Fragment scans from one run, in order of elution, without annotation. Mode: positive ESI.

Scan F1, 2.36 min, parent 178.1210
178.1233 : 100 / 118.9635 : 11 / 150.0130 : 10 / 119.0464 : 10 / 84.0830 : 7 / 158.9612 : 7 / 154.9876 : 6 / 132.9282 : 5

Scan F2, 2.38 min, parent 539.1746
539.1715 : 100 / 419.2238 : 29 / 140.0669 : 11 / 420.2356 : 9 / 537.1804 : 7 / 537.2475 : 7 / 161.0260 : 6 / 514.1221 : 6 / 341.0680 : 5 / 536.1989 : 5 / 296.0966 : 5 / 215.0712 : 4 / 184.1081 : 4 / 387.1524 : 4 / 151.0330 : 4 / 251.9818 : 4 / 536.7334 : 4 / 446.2227 : 4 / 281.1588 : 4 / 172.8956 : 4 / 265.0678 : 4 / 356.9088 : 4

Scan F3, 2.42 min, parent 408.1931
408.1948 : 100 / 251.0799 : 11 / 96.0774 : 10 / 161.0653 : 8 / 330.7085 : 8 / 119.0348 : 8 / 181.0498 : 8 / 363.1607 : 8 / 311.9311 : 7 / 86.0961 : 7 / 353.1620 : 7 / 391.1918 : 7 / 153.0474 : 7 / 360.9892 : 7 / 179.9701 : 6 / 230.1446 : 6 / 93.0317 : 6 / 140.0678 : 6 / 137.0883 : 5 / 223.1066 : 5 / 305.1581 : 5 / 342.9724 : 5

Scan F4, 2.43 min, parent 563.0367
293.0130 : 100 / 295.0072 : 21 / 311.0294 : 15 / 290.0209 : 10 / 516.9407 : 9 / 561.2111 : 9 / 320.0918 : 8 / 294.0088 : 7 / 356.9572 : 7 / 408.2426 : 7 / 210.0210 : 6 / 222.0931 : 6 / 363.0070 : 6 / 184.9691 : 6 / 300.0967 : 6 / 191.9578 : 6 / 279.0497 : 6 / 337.0502 : 6 / 203.1154 : 6 / 289.9780 : 5 / 469.1362 : 5 / 250.0472 : 5

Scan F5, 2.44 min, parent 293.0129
293.0108 : 100 / 202.1097 : 29 / 193.1436 : 26 / 118.0638 : 10 / 156.9855 : 8 / 145.0819 : 8 / 171.1383 : 8 / 225.0103 : 7 / 154.0651 : 7 / 233.0685 : 7 / 233.1156 : 7 / 236.0760 : 7 / 164.0707 : 6 / 120.0627 : 6 / 179.0458 : 6 / 145.0339 : 6 / 278.2569 : 6 / 246.8065 : 5 / 276.0423 : 5 / 290.9031 : 5 / 210.0906 : 5

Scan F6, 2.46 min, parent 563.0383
293.0123 : 100 / 294.0169 : 14 / 481.2516 : 10 / 271.0337 : 7 / 156.0175 : 5 / 311.0242 : 5 / 295.0084 : 5 / 561.2297 : 4 / 150.8186 : 3 / 540.8820 : 3 / 382.0954 : 3 / 89.0586 : 3 / 356.1025 : 3 / 482.2637 : 3 / 504.6553 : 2 / 217.9686 : 2 / 175.0271 : 2 / 512.4773 : 2 / 392.9513 : 2 / 272.0345 : 2 / 481.2077 : 2 / 543.0146 : 2

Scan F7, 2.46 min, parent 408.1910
408.1917 : 100 / 349.1841 : 37 / 350.1849 : 4 / 349.1320 : 3

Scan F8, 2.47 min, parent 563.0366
293.0124 : 100 / 481.2654 : 39 / 295.0080 : 14 / 482.2615 : 10 / 156.0748 : 8 / 271.0350 : 8 / 150.0596 : 7 / 475.5717 : 6 / 516.2224 : 6 / 465.9723 : 5 / 235.0961 : 5 / 432.8109 : 5 / 505.3065 : 5 / 262.1155 : 5 / 294.2159 : 5 / 424.2105 : 5 / 311.0282 : 5 / 334.0472 : 5 / 144.0011 : 4 / 474.5088 : 4 / 481.1836 : 4 / 85.0582 : 4

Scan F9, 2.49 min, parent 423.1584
421.1681 : 100 / 423.1608 : 49 / 363.1659 : 11 / 126.0531 : 10 / 368.8920 : 8 / 221.0649 : 8 / 154.0793 : 6 / 189.0500 : 6 / 229.0558 : 6 / 331.1395 : 6 / 175.1150 : 6 / 227.1678 : 6 / 271.8343 : 6 / 164.0017 : 5 / 205.0981 : 5 / 388.8552 : 5 / 295.1096 : 5 / 296.9665 : 5 / 120.0802 : 5 / 256.0928 : 5 / 308.0179 : 5 / 321.1259 : 5

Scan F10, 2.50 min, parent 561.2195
481.2644 : 100 / 338.2215 : 14 / 482.2676 : 12 / 483.2771 : 12 / 460.2206 : 10 / 542.2491 : 10 / 517.8641 : 10 / 293.0094 : 10 / 201.0873 : 9 / 404.0571 : 9 / 365.1527 : 9 / 469.1602 : 9 / 325.1338 : 8 / 411.1566 : 8 / 477.3070 : 8 / 200.0403 : 8 / 202.0618 : 8 / 291.0900 : 8 / 454.2314 : 8 / 154.0977 : 7 / 461.0877 : 7 / 527.1813 : 7

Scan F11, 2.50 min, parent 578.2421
481.2621 : 100 / 482.2613 : 12 / 340.0921 : 8 / 283.1329 : 7 / 463.2436 : 7 / 338.9501 : 6 / 482.1968 : 6 / 497.2210 : 6 / 211.0317 : 6 / 254.1257 : 5 / 159.0300 : 5 / 259.0618 : 5 / 480.7448 : 5 / 497.0757 : 5 / 563.1334 : 5 / 236.0910 : 5 / 241.1293 : 5 / 277.1025 : 5 / 196.0997 : 5 / 295.0940 : 5 / 349.2006 : 5 / 386.9958 : 5

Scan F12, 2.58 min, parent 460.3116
460.3151 : 100 / 415.2571 : 58 / 89.0584 : 14 / 177.1080 : 11 / 458.1892 : 10 / 439.2090 : 9 / 443.2224 : 9 / 133.0818 : 7 / 442.1750 : 7 / 458.1321 : 7 / 394.2043 : 6 / 134.0887 : 6 / 339.0929 : 6 / 399.1949 : 6 / 223.0294 : 5 / 407.1205 : 5 / 401.2355 : 5 / 416.2220 : 5 / 149.0984 : 5 / 222.1129 : 5 / 293.0349 : 5 / 311.1766 : 5

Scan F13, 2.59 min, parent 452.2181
452.2173 : 100 / 393.2090 : 40 / 394.2111 : 6 / 193.1008 : 2 / 223.0291 : 2 / 449.8185 : 2 / 91.0661 : 2 / 308.0702 : 2 / 319.0317 : 2

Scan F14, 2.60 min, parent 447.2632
429.2325 : 100 / 133.0848 : 50 / 89.0581 : 42 / 103.0370 : 38 / 393.2107 : 25 / 430.2404 : 25 / 447.2646 : 21 / 175.0980 : 19 / 383.2276 : 17 / 177.1143 : 16 / 191.0909 : 13 / 147.0633 : 10 / 411.2233 : 10 / 87.0425 : 10 / 103.0749 : 9 / 235.1163 : 9 / 372.2239 : 7 / 119.0686 : 6 / 121.0876 : 6 / 163.0950 : 6 / 327.2037 : 6 / 265.1646 : 6

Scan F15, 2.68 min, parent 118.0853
118.0863 : 100 / 96.9961 : 7

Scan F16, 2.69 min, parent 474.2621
459.2797 : 100 / 89.0589 : 32 / 133.0850 : 28 / 177.1114 : 19 / 460.2834 : 14 / 103.0384 : 4 / 221.1367 : 4 / 265.1615 : 3 / 415.2528 : 3 / 371.2262 : 2

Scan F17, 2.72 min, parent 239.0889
239.0877 : 100 / 135.0453 : 12 / 140.9853 : 11 / 128.0236 : 11 / 196.0333 : 11 / 208.0716 : 10 / 217.1402 : 10 / 228.8748 : 8 / 182.0409 : 8 / 101.0189 : 7 / 194.1417 : 7 / 190.0374 : 7 / 124.0609 : 6 / 137.0934 : 6 / 185.0079 : 6 / 221.1170 : 6 / 174.0403 : 6

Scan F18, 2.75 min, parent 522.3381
503.3056 : 100 / 520.3318 : 99 / 133.0849 : 43 / 89.0591 : 38 / 177.1110 : 24 / 504.3089 : 23 / 221.1373 : 9 / 522.3392 : 5 / 265.1635 : 4 / 505.3078 : 4 / 87.0434 : 3 / 459.2771 : 3 / 309.1888 : 3 / 327.2017 : 3 / 90.0624 : 2 / 175.0964 : 2 / 134.0869 : 2

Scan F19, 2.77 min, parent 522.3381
520.3318 : 100 / 503.3052 : 96 / 133.0849 : 41 / 89.0588 : 41 / 177.1116 : 24 / 504.3097 : 22 / 221.1370 : 6 / 522.3364 : 6 / 505.3126 : 5 / 265.1636 : 5 / 459.2789 : 3 / 309.1908 : 3 / 415.2495 : 3 / 90.0627 : 2 / 134.0875 : 2 / 353.2149 : 2

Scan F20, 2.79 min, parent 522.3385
503.3056 : 100 / 520.3318 : 88 / 133.0849 : 43 / 89.0590 : 41 / 177.1106 : 20 / 504.3089 : 20 / 522.3372 : 6 / 221.1380 : 5 / 505.3141 : 4 / 87.0429 : 3 / 459.2785 : 3 / 265.1609 : 3 / 309.1898 : 2 / 327.2020 : 2

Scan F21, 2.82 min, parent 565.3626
547.3322 : 100 / 133.0851 : 48 / 89.0590 : 46 / 565.3612 : 39 / 548.3339 : 23 / 177.1113 : 22 / 221.1367 : 8 / 87.0439 : 5 / 503.3069 : 4 / 265.1635 : 4 / 175.0946 : 3 / 549.3337 : 3 / 353.2162 : 3 / 178.1193 : 3 / 134.0893 : 3 / 90.0618 : 3 / 441.2760 : 2

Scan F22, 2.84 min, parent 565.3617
547.3322 : 100 / 133.0848 : 52 / 89.0591 : 48 / 565.3628 : 42 / 548.3358 : 25 / 177.1111 : 22 / 549.3394 : 7 / 221.1366 : 6 / 265.1629 : 5 / 134.0887 : 4 / 178.1136 : 3 / 175.0928 : 3 / 309.1912 : 3 / 459.2843 : 3 / 87.0424 : 2 / 90.0627 : 2 / 283.1754 : 2 / 131.0684 : 2 / 353.2133 : 2

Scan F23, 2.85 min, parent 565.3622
547.3322 : 100 / 133.0851 : 51 / 89.0590 : 49 / 565.3619 : 43 / 548.3340 : 25 / 177.1109 : 22 / 87.0427 : 4 / 221.1399 : 4 / 265.1664 : 4 / 549.3335 : 4 / 131.0691 : 3 / 134.0885 : 3 / 397.2419 : 3 / 175.0961 : 3 / 353.2127 : 2 / 503.3062 : 2 / 178.1112 : 2 / 309.1900 : 2

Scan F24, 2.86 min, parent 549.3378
547.3321 : 100 / 133.0848 : 85 / 89.0586 : 66 / 177.1108 : 50 / 221.1374 : 23 / 265.1640 : 8 / 309.1893 : 7 / 134.0890 : 7 / 549.3395 : 6 / 503.3059 : 6 / 371.2251 : 5 / 131.0666 : 4 / 459.2785 : 4 / 87.0429 : 3 / 397.2398 : 3 / 353.2217 : 3 / 178.1152 : 3 / 415.2532 : 3 / 327.1989 : 2 / 175.0935 : 2

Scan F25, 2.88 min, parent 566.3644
564.3582 : 100 / 547.3329 : 66 / 133.0848 : 40 / 89.0593 : 37 / 177.1117 : 15 / 548.3367 : 14 / 566.3660 : 8 / 134.0884 : 4 / 549.3405 : 3 / 309.1898 : 3 / 179.1243 : 2 / 265.1654 : 2

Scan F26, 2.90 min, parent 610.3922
608.3854 : 100 / 591.3578 : 44 / 133.0847 : 30 / 89.0592 : 28 / 592.3616 : 12 / 177.1115 : 11 / 610.3913 : 8 / 221.1390 : 3 / 87.0427 : 3 / 593.3658 : 3 / 175.0963 : 2 / 134.0878 : 2

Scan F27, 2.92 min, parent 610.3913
608.3855 : 100 / 591.3581 : 42 / 133.0850 : 28 / 89.0592 : 28 / 592.3596 : 12 / 177.1120 : 10 / 610.3896 : 7 / 134.0891 : 3 / 87.0433 : 3 / 593.3645 : 3 / 221.1368 : 2 / 265.1638 : 2

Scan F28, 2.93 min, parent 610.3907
608.3849 : 100 / 591.3590 : 43 / 133.0848 : 29 / 89.0590 : 27 / 592.3612 : 11 / 177.1115 : 11 / 610.3932 : 4 / 221.1382 : 3 / 593.3635 : 3 / 87.0432 : 2 / 265.1617 : 2 / 131.0690 : 2

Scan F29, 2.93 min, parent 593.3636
591.3571 : 100 / 133.0843 : 69 / 89.0587 : 54 / 177.1104 : 42 / 221.1372 : 14 / 593.3666 : 8 / 265.1635 : 7 / 353.2181 : 6 / 175.0965 : 5 / 309.1937 : 5 / 131.0691 : 5 / 134.0896 : 4 / 397.2429 : 4 / 547.3325 : 4 / 178.1150 : 3 / 327.2002 : 3 / 503.3065 : 3 / 219.1212 : 3 / 90.0633 : 3 / 87.0435 : 3 / 459.2782 : 2 / 283.1715 : 2

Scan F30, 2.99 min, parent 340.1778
340.1780 : 100 / 338.1713 : 3 / 89.0579 : 3 / 177.1103 : 2 / 133.0829 : 2 / 337.1649 : 1 / 321.9639 : 1 / 188.0941 : 1 / 144.0772 : 1 / 153.0577 : 1 / 219.0009 : 1 / 338.1164 : 1 / 337.6663 : 1 / 107.0520 : 1 / 332.1698 : 1 / 218.1059 : 1 / 315.1481 : 1 / 99.0425 : 1 / 129.0680 : 1 / 127.0758 : 1 / 163.0255 : 1 / 120.0446 : 1

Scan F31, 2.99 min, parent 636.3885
133.0850 : 100 / 89.0587 : 80 / 177.1100 : 60 / 636.3856 : 48 / 221.1371 : 16 / 265.1637 : 11 / 309.1897 : 8 / 134.0898 : 8 / 178.1119 : 8 / 353.2220 : 7 / 327.1977 : 6 / 283.1717 : 6 / 87.0427 : 6 / 175.0962 : 5 / 441.2631 : 5 / 591.3622 : 5 / 117.0897 : 5 / 415.2556 : 4 / 485.2970 : 4 / 397.2400 : 4 / 547.3311 : 4 / 529.3246 : 4

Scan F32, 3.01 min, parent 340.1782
340.1776 : 100 / 89.0606 : 7 / 133.0844 : 4 / 338.1699 : 3 / 144.0778 : 3 / 188.1038 : 3 / 329.6961 : 2 / 337.6689 : 2 / 338.6729 : 2 / 194.0722 : 1 / 166.0723 : 1 / 289.1462 : 1 / 165.0481 : 1 / 244.0961 : 1 / 284.1347 : 1 / 293.1452 : 1 / 177.1062 : 1 / 251.0622 : 1 / 243.1166 : 1 / 276.1544 : 1 / 294.1082 : 1 / 331.9772 : 1

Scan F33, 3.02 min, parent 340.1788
340.1790 : 100 / 133.0845 : 5 / 222.1163 : 4 / 144.0749 : 4 / 338.1828 : 3 / 188.1016 : 3 / 89.0592 : 3 / 322.1013 : 3 / 338.1655 : 3 / 228.1156 : 3 / 303.1240 : 3 / 338.6753 : 3 / 166.0927 : 2 / 86.0839 : 2 / 251.0220 : 2 / 259.0820 : 2 / 265.1698 : 2 / 325.7617 : 2 / 198.0928 : 2 / 281.0792 : 2 / 319.7035 : 2 / 336.3807 : 2

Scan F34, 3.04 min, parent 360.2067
89.0595 : 100 / 133.0854 : 96 / 166.0896 : 59 / 210.1195 : 51 / 188.0991 : 43 / 144.0777 : 39 / 337.1722 : 17 / 351.2009 : 17 / 240.1172 : 16 / 338.1832 : 14 / 351.7009 : 14 / 342.1365 : 13 / 251.0765 : 13 / 163.0236 : 13 / 351.1584 : 12 / 122.0646 : 12 / 233.0649 : 12 / 261.1315 : 12 / 134.0882 : 11 / 341.1879 : 11 / 177.1146 : 11 / 189.0409 : 11

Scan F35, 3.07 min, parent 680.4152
133.0841 : 100 / 89.0581 : 85 / 680.4184 : 64 / 177.1109 : 52 / 175.0986 : 35 / 221.1362 : 22 / 178.1148 : 14 / 133.0642 : 14 / 265.1628 : 14 / 131.0673 : 12 / 353.2113 : 12 / 87.0422 : 12 / 309.1859 : 11 / 283.1770 : 9 / 397.2388 : 9 / 222.1393 : 9 / 327.2095 : 9 / 371.2317 : 8 / 441.2604 : 8 / 159.1220 : 8 / 323.0130 : 8 / 485.2934 : 7

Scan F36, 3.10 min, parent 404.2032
404.2003 : 100 / 393.2112 : 44 / 401.6886 : 14 / 177.1242 : 13 / 248.1686 : 13 / 388.0143 : 12 / 133.0868 : 11 / 305.1592 : 11 / 232.1391 : 10 / 239.1064 : 10 / 379.0056 : 10 / 261.1761 : 10 / 210.1178 : 10 / 87.0474 : 9 / 373.2201 : 9 / 401.1648 : 9 / 148.0442 : 9 / 267.2285 : 9 / 380.8481 : 9 / 244.9546 : 8 / 259.0935 : 8 / 307.1482 : 8

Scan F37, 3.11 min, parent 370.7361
133.0852 : 100 / 89.0588 : 88 / 177.1104 : 45 / 80.0546 : 20 / 155.0982 : 17 / 199.1273 : 17 / 221.1369 : 13 / 144.0776 : 13 / 146.0935 : 12 / 102.0672 : 11 / 239.1457 : 9 / 243.1524 : 9 / 369.1827 : 7 / 166.0885 : 7 / 188.1019 : 6 / 120.0767 : 6 / 362.2184 : 6 / 90.0623 : 6 / 168.1058 : 6 / 265.1638 : 6 / 134.0942 : 5 / 87.0461 : 5

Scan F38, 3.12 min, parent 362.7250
89.0590 : 100 / 133.0851 : 78 / 177.1104 : 50 / 124.0794 : 37 / 155.0971 : 33 / 102.0666 : 20 / 199.1256 : 20 / 221.1371 : 14 / 80.0542 : 13 / 146.0928 : 10 / 90.0634 : 6 / 142.0916 : 5 / 107.0708 : 5 / 178.1210 : 5 / 134.0873 : 4 / 168.1073 : 4 / 243.1519 : 4 / 173.1104 : 4 / 111.0703 : 3 / 131.0714 : 3 / 250.9721 : 3 / 136.0729 : 2

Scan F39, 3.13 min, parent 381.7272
89.0589 : 100 / 133.0839 : 74 / 166.0914 : 72 / 210.1130 : 51 / 177.1135 : 49 / 188.1030 : 41 / 373.2159 : 36 / 144.0782 : 24 / 373.7160 : 17 / 221.1434 : 17 / 254.1416 : 16 / 134.0873 : 15 / 232.1298 : 15 / 152.0606 : 14 / 251.0800 : 14 / 218.1015 : 13 / 353.2202 : 13 / 107.0712 : 13 / 277.0973 : 12 / 362.2123 : 12 / 276.1612 : 12 / 187.0989 : 11

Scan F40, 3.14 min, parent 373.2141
89.0595 : 100 / 133.0853 : 86 / 166.0914 : 41 / 177.1145 : 41 / 144.0751 : 33 / 221.1365 : 29 / 168.1071 : 15 / 252.9786 : 14 / 178.1189 : 14 / 217.0984 : 14 / 351.2035 : 13 / 355.1066 : 13 / 111.0717 : 12 / 308.0349 : 12 / 358.0135 : 12 / 199.1289 : 12 / 166.1499 : 11 / 188.0986 : 11 / 346.1479 : 10 / 145.0708 : 10 / 338.8750 : 10 / 349.7319 : 10

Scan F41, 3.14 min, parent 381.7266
89.0582 : 100 / 373.2109 : 54 / 144.0773 : 50 / 133.0856 : 49 / 177.1139 : 40 / 166.0903 : 31 / 188.1004 : 30 / 232.1312 : 30 / 210.1155 : 28 / 261.1369 : 25 / 254.1415 : 22 / 251.0847 : 19 / 87.0407 : 15 / 329.1821 : 14 / 375.2026 : 13 / 258.1932 : 11 / 292.1094 : 11 / 132.0787 : 11 / 332.1771 : 11 / 357.3941 : 11 / 372.2453 : 11 / 199.0190 : 10

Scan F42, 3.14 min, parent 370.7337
89.0591 : 100 / 133.0848 : 31 / 177.1143 : 26 / 155.1023 : 19 / 109.0605 : 16 / 199.1274 : 12 / 87.0428 : 11 / 188.1003 : 10 / 369.0676 : 10 / 147.0691 : 10 / 221.1409 : 10 / 102.0714 : 9 / 218.0832 : 9 / 131.0729 : 8 / 88.0465 : 8 / 369.1468 : 8 / 80.0567 : 8 / 335.1310 : 7 / 131.0882 : 7 / 166.0884 : 7 / 314.1570 : 7 / 339.6904 : 7

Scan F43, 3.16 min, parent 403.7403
89.0582 : 100 / 133.0851 : 58 / 188.1022 : 56 / 210.1171 : 54 / 166.0871 : 48 / 177.1129 : 45 / 395.2245 : 37 / 384.2322 : 26 / 199.1264 : 14 / 232.1283 : 14 / 298.1648 : 13 / 144.0784 : 12 / 251.0732 : 11 / 395.7245 : 11 / 283.1725 : 9 / 384.7386 : 8 / 239.1443 : 8 / 199.0945 : 8 / 254.1442 : 8 / 111.0450 : 7 / 265.1650 : 7 / 386.1258 : 7

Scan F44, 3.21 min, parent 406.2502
89.0588 : 100 / 133.0853 : 88 / 177.1105 : 68 / 155.0991 : 30 / 221.1385 : 19 / 124.0792 : 17 / 80.0543 : 11 / 102.0672 : 11 / 146.0938 : 9 / 90.0619 : 8 / 87.0425 : 7 / 199.1240 : 5 / 166.0882 : 5 / 134.0870 : 4 / 178.1144 : 4 / 223.1525 : 4 / 403.7121 : 4 / 131.0666 : 4 / 265.1674 : 3 / 395.2240 : 3 / 243.1561 : 3 / 222.1430 : 3

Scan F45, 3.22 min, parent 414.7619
89.0589 : 100 / 133.0835 : 70 / 177.1125 : 42 / 155.0983 : 28 / 166.0896 : 27 / 188.1030 : 27 / 199.1254 : 25 / 221.1408 : 16 / 406.2461 : 15 / 413.2073 : 13 / 124.0797 : 13 / 90.0639 : 11 / 102.0678 : 10 / 210.1168 : 9 / 164.1018 : 9 / 265.1637 : 9 / 134.0918 : 9 / 283.1740 : 8 / 243.1460 : 7 / 175.0962 : 7 / 144.0741 : 7 / 107.0686 : 6

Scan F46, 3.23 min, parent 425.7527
89.0589 : 100 / 133.0831 : 64 / 177.1106 : 39 / 144.0746 : 35 / 188.1035 : 32 / 166.0875 : 30 / 210.1184 : 29 / 232.1322 : 28 / 417.2383 : 28 / 254.1435 : 26 / 424.2282 : 23 / 243.1524 : 13 / 423.2313 : 13 / 134.0883 : 11 / 406.2452 : 10 / 276.1520 : 8 / 301.1175 : 8 / 396.2158 : 8 / 406.7418 : 8 / 347.1727 : 7 / 417.7431 : 7 / 414.7487 : 6

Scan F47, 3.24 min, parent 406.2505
89.0583 : 100 / 133.0842 : 73 / 177.1117 : 32 / 155.0984 : 31 / 221.1371 : 22 / 102.0671 : 22 / 199.1248 : 15 / 124.0807 : 14 / 168.1103 : 8 / 80.0529 : 7 / 178.1138 : 6 / 404.1678 : 6 / 90.0645 : 6 / 111.0687 : 5 / 103.0415 : 4 / 166.0923 : 4 / 197.1103 : 4 / 239.1309 : 4 / 132.0719 : 4 / 146.0895 : 4 / 237.0919 : 4 / 255.1449 : 4

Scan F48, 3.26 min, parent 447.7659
439.2532 : 100 / 89.0597 : 98 / 133.0858 : 87 / 188.1031 : 51 / 210.1148 : 33 / 221.1378 : 25 / 177.1127 : 23 / 439.7612 : 22 / 243.1531 : 21 / 232.1337 : 21 / 254.1353 : 20 / 144.0781 : 16 / 199.1266 : 15 / 239.1458 : 14 / 124.0767 : 14 / 428.2613 : 13 / 87.0410 : 13 / 153.0557 : 12 / 166.0919 : 11 / 301.1378 : 11 / 305.1485 : 11 / 178.1203 : 11

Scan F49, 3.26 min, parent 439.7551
89.0593 : 100 / 133.0848 : 59 / 166.0885 : 53 / 177.1109 : 48 / 188.1028 : 27 / 144.0766 : 20 / 210.1150 : 18 / 221.1427 : 15 / 175.1030 : 9 / 254.1405 : 8 / 232.1252 : 8 / 193.0496 : 8 / 237.1260 : 8 / 428.7668 : 7 / 331.1707 : 7 / 246.0477 : 7 / 275.1139 : 6 / 195.0943 : 6 / 178.1171 : 6 / 230.1753 : 6 / 417.7324 : 6 / 437.1387 : 6

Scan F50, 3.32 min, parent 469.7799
89.0587 : 100 / 133.0852 : 92 / 461.2638 : 78 / 461.7650 : 48 / 188.1028 : 44 / 450.2723 : 44 / 210.1183 : 40 / 144.0792 : 37 / 166.0907 : 37 / 177.1101 : 35 / 232.1286 : 32 / 254.1440 : 28 / 243.1516 : 21 / 458.7873 : 21 / 276.1592 : 20 / 265.1611 : 15 / 462.2735 : 15 / 439.2572 : 12 / 419.2373 : 12 / 459.2906 : 10 / 221.1381 : 10 / 353.2221 : 10

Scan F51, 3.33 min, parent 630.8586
622.3458 : 100 / 622.8503 : 62 / 133.0840 : 29 / 177.1109 : 28 / 89.0594 : 25 / 620.3864 : 20 / 611.8584 : 19 / 199.0997 : 18 / 481.2551 : 16 / 343.1687 : 15 / 155.0687 : 14 / 611.3635 : 13 / 221.1423 : 13 / 582.3205 : 13 / 620.8753 : 13 / 287.1513 : 12 / 393.2014 : 12 / 620.3335 : 11 / 283.1773 : 11 / 525.2943 : 11 / 557.8453 : 11 / 621.3799 : 10

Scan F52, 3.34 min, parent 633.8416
633.8427 : 100 / 622.3438 : 51 / 622.8434 : 41 / 343.1607 : 31 / 133.0859 : 25 / 630.8319 : 22 / 89.0575 : 19 / 630.3312 : 18 / 631.3357 : 13 / 371.2301 : 12 / 177.1103 : 12 / 538.7971 : 9 / 566.7086 : 8 / 569.3140 : 8 / 632.3186 : 8 / 133.0019 : 8 / 303.1396 : 8 / 623.3521 : 7 / 217.1001 : 7 / 253.1328 : 7 / 561.1443 : 6 / 344.1624 : 6

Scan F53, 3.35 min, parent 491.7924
483.2814 : 100 / 89.0586 : 82 / 133.0843 : 68 / 177.1133 : 52 / 188.1009 : 46 / 144.0765 : 36 / 210.1161 : 36 / 483.7851 : 36 / 480.8022 : 33 / 166.0876 : 28 / 232.1325 : 23 / 254.1390 : 22 / 221.1360 : 21 / 481.3062 : 20 / 265.1664 : 19 / 472.2905 : 17 / 276.1554 : 13 / 473.2926 : 11 / 472.7710 : 10 / 199.1294 : 10 / 102.0667 : 9 / 87.0466 : 8

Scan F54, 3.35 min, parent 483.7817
89.0587 : 100 / 133.0851 : 97 / 177.1100 : 31 / 166.0889 : 25 / 232.1283 : 24 / 210.1194 : 20 / 188.1009 : 19 / 221.1381 : 17 / 144.0754 : 14 / 199.1228 : 13 / 265.1634 : 12 / 155.1030 : 11 / 243.1512 : 11 / 131.0688 : 9 / 102.0659 : 7 / 431.0906 : 7 / 472.2939 : 7 / 481.2635 : 7 / 84.9908 : 6 / 178.1092 : 6 / 421.1504 : 6 / 254.1498 : 6

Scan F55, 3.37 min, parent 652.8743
644.3625 : 100 / 644.8594 : 60 / 633.3702 : 37 / 277.0932 : 36 / 177.1089 : 30 / 645.3451 : 25 / 650.3965 : 23 / 482.2637 : 20 / 89.0573 : 18 / 305.1552 : 18 / 393.2049 : 17 / 642.8893 : 17 / 522.8107 : 17 / 599.9944 : 17 / 525.2872 : 16 / 481.2741 : 15 / 579.3193 : 14 / 584.0178 : 14 / 651.3070 : 13 / 239.1399 : 13 / 349.1852 : 13 / 645.8751 : 13

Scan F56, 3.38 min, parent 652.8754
644.3595 : 100 / 644.8630 : 52 / 133.0844 : 36 / 645.3591 : 28 / 89.0609 : 27 / 641.8813 : 27 / 177.1109 : 18 / 481.2567 : 18 / 437.2368 : 17 / 87.0436 : 16 / 569.3209 : 16 / 611.3589 : 13 / 645.8669 : 13 / 547.8030 : 11 / 642.3903 : 10 / 238.1732 : 9 / 131.0692 : 9 / 207.0557 : 9 / 600.8487 : 9 / 249.1164 : 8 / 349.1830 : 8 / 287.1507 : 8

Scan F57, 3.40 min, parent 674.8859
89.0593 : 100 / 666.3753 : 78 / 666.8813 : 59 / 437.2316 : 55 / 133.0875 : 41 / 663.8990 : 38 / 177.1130 : 34 / 525.2899 : 33 / 664.3942 : 28 / 481.2563 : 27 / 626.3467 : 23 / 667.3855 : 21 / 239.1497 : 21 / 349.1847 : 20 / 569.3259 : 17 / 438.2405 : 16 / 575.1690 : 16 / 655.8969 : 16 / 137.0609 : 15 / 199.0944 : 14 / 261.1301 : 14 / 262.1375 : 14

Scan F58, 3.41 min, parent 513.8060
505.2978 : 100 / 133.0837 : 98 / 89.0603 : 92 / 513.8042 : 56 / 177.1130 : 50 / 494.3083 : 47 / 166.0919 : 41 / 232.1296 : 33 / 188.1013 : 32 / 221.1370 : 32 / 505.7986 : 30 / 210.1132 : 21 / 502.8137 : 19 / 265.1635 : 18 / 144.0779 : 18 / 512.3008 : 17 / 155.0987 : 16 / 175.0924 : 16 / 239.1494 : 15 / 254.1399 : 14 / 506.2983 : 13 / 511.3336 : 12

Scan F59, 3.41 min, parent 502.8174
89.0585 : 100 / 133.0840 : 70 / 177.1105 : 60 / 501.2590 : 24 / 243.1545 : 19 / 199.1251 : 11 / 166.0894 : 11 / 221.1380 : 9 / 210.1111 : 9 / 283.1730 : 9 / 155.0971 : 8 / 87.0427 : 8 / 90.0618 : 8 / 188.1021 : 8 / 284.1777 : 7 / 320.1836 : 7 / 267.1811 : 7 / 455.9908 : 6 / 115.0738 : 6 / 232.1315 : 6 / 277.1119 : 6 / 103.0367 : 6

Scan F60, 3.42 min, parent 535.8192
89.0585 : 100 / 133.0855 : 94 / 535.8245 : 90 / 177.1106 : 49 / 527.8081 : 48 / 254.1470 : 48 / 527.3037 : 39 / 221.1351 : 34 / 525.3310 : 33 / 528.3111 : 26 / 524.8203 : 24 / 232.1309 : 23 / 276.1601 : 22 / 87.0422 : 22 / 144.0772 : 16 / 261.1294 : 15 / 524.8663 : 15 / 90.9034 : 14 / 528.8186 : 14 / 298.1755 : 14 / 309.1839 : 14 / 517.2972 : 14

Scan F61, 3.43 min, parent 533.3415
133.0841 : 100 / 89.0596 : 80 / 527.3038 : 66 / 524.8292 : 55 / 177.1124 : 52 / 210.1224 : 47 / 254.1394 : 39 / 221.1384 : 33 / 276.1509 : 32 / 124.0781 : 30 / 166.0883 : 27 / 516.3088 : 27 / 265.1666 : 26 / 283.1762 : 26 / 527.8092 : 24 / 531.2849 : 21 / 232.1285 : 21 / 525.3216 : 20 / 188.1017 : 19 / 263.1609 : 18 / 531.7645 : 18 / 223.1525 : 17

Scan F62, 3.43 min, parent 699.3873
696.8920 : 100 / 688.3894 : 91 / 696.3723 : 82 / 697.3864 : 76 / 697.3673 : 64 / 688.9117 : 62 / 89.0583 : 54 / 525.2910 : 43 / 415.2615 : 41 / 305.1564 : 39 / 354.2150 : 39 / 696.7899 : 35 / 87.0424 : 34 / 133.0841 : 34 / 177.1062 : 33 / 689.9047 : 33 / 654.2174 : 31 / 689.3836 : 29 / 375.2136 : 28 / 569.3071 : 27 / 697.4454 : 27 / 342.1236 : 26

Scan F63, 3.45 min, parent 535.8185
89.0591 : 100 / 527.3084 : 73 / 133.0846 : 66 / 210.1133 : 36 / 188.1018 : 36 / 243.1508 : 30 / 177.1118 : 30 / 232.1298 : 28 / 221.1358 : 26 / 535.8123 : 26 / 527.8085 : 25 / 524.8248 : 23 / 199.1264 : 14 / 483.7796 : 14 / 533.8450 : 13 / 131.0699 : 12 / 134.0849 : 11 / 533.3083 : 11 / 261.1338 : 11 / 222.1344 : 10 / 287.1740 : 10 / 230.1460 : 9

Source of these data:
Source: Homo sapiens
Acquired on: maXis
Study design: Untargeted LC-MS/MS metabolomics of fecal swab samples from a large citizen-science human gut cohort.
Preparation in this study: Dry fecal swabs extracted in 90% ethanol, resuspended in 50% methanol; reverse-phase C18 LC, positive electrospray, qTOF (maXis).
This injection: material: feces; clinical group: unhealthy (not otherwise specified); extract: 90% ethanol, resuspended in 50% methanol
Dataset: AmericanGut3K dataset
